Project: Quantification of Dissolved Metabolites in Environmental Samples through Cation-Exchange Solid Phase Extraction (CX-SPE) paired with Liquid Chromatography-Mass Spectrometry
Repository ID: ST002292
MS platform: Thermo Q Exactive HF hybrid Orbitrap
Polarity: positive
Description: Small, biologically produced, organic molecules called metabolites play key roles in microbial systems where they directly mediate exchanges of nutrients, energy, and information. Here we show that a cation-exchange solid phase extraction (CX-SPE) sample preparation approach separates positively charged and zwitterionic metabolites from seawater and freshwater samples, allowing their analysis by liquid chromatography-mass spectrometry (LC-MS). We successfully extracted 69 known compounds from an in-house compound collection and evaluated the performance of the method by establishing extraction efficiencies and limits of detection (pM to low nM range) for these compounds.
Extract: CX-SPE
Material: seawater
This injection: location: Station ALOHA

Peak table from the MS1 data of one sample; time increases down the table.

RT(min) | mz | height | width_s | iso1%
0.06 | 149.045 | 1.6e5 | 6 | -
0.06 | 109.101 | 1.6e5 | 7 | -
0.06 | 184.043 | 1.3e5 | 5 | -
0.06 | 97.102 | 1.3e5 | 5 | -
0.06 | 135.117 | 1.2e5 | 6 | -
0.06 | 239.237 | 1.2e5 | 5 | -
0.06 | 108.045 | 1.1e5 | 9 | -
0.06 | 137.132 | 1.1e5 | 5 | -
0.06 | 159.138 | 9.1e4 | 5 | -
0.06 | 163.039 | 7.2e4 | 4 | -
0.06 | 85.102 | 5.9e4 | 4 | -
0.07 | 153.127 | 1.3e5 | 5 | -
0.07 | 213.857 | 1.3e5 | 5 | -
0.07 | 235.169 | 1.3e5 | 5 | -
0.07 | 60.053 | 1.0e5 | 5 | -
0.07 | 71.086 | 1.0e5 | 5 | -
0.07 | 142.000 | 8.5e4 | 6 | -
0.07 | 128.107 | 7.0e4 | 7 | -
0.07 | 148.039 | 6.0e4 | 6 | -
0.07 | 114.030 | 5.9e4 | 5 | -
0.09 | 138.066 | 1.6e5 | 5 | -
0.09 | 139.112 | 1.1e5 | 5 | -
0.09 | 108.056 | 1.0e5 | 6 | -
0.09 | 186.185 | 8.8e4 | 8 | -
0.09 | 113.035 | 7.0e4 | 5 | -
0.09 | 151.112 | 6.8e4 | 6 | -
0.09 | 122.060 | 6.2e4 | 35 | -
0.10 | 89.035 | 8.5e4 | 7 | -
0.10 | 94.025 | 4.2e4 | 26 | -
0.12 | 144.138 | 1.7e5 | 7 | -
0.12 | 136.062 | 1.3e5 | 7 | -
0.12 | 98.060 | 1.2e5 | 8 | -
0.12 | 122.071 | 1.1e5 | 13 | -
0.12 | 123.056 | 9.6e4 | 8 | -
0.15 | 396.395 | 1.5e5 | 7 | -
0.15 | 380.174 | 1.5e5 | 8 | -
0.15 | 339.264 | 1.3e5 | 7 | -
0.15 | 460.270 | 1.2e5 | 19 | -
0.15 | 381.238 | 1.2e5 | 9 | 21
0.15 | 431.385 | 1.1e5 | 12 | -
